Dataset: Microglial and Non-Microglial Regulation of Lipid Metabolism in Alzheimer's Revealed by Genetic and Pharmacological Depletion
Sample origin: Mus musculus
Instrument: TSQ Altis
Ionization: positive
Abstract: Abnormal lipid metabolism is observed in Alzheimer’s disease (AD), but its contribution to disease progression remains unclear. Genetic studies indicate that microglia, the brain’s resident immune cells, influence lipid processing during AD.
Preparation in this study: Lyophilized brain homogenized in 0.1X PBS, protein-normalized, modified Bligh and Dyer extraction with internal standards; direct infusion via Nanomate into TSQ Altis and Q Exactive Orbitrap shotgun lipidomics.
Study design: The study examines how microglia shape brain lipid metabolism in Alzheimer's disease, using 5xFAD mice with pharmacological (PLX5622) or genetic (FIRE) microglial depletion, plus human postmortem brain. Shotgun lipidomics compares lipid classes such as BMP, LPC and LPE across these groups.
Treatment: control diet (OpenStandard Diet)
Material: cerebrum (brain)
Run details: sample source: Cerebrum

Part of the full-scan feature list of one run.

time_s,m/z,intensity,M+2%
383,961.6,3.0e5,-
384,991.6,3.0e5,-
385,717.4,3.6e5,-
385,883.6,3.3e5,-
385,627.1,3.0e5,-
386,971.8,3.0e5,-
386,954.6,3.8e5,-
386,920.8,3.1e5,-
386,877.4,2.9e5,-
387,881.7,3.2e5,-
387,864.1,3.0e5,-
388,824.0,4.1e5,-
388,948.6,3.4e5,-
389,746.3,9.5e5,-
389,823.4,5.2e5,-
389,893.8,3.2e5,-
389,990.2,3.1e5,-
389,713.2,3.0e5,-
389,728.9,2.9e5,-
389,917.9,2.9e5,-
390,886.9,3.2e5,-
390,910.2,2.9e5,-
390,911.4,3.1e5,-
390,980.4,2.9e5,-
391,750.6,9.6e5,-
391,822.4,8.3e5,-
392,761.4,1.0e6,-
392,744.7,3.9e5,-
392,909.7,3.4e5,-
392,903.6,3.4e5,-
392,954.3,3.0e5,-
393,730.3,4.5e5,-
393,745.7,4.1e5,-
393,999.1,3.3e5,-
393,926.0,3.2e5,-
393,715.8,2.9e5,-
393,950.7,2.9e5,-
394,749.4,9.4e5,-
394,885.6,4.2e5,-
394,874.8,3.5e5,-
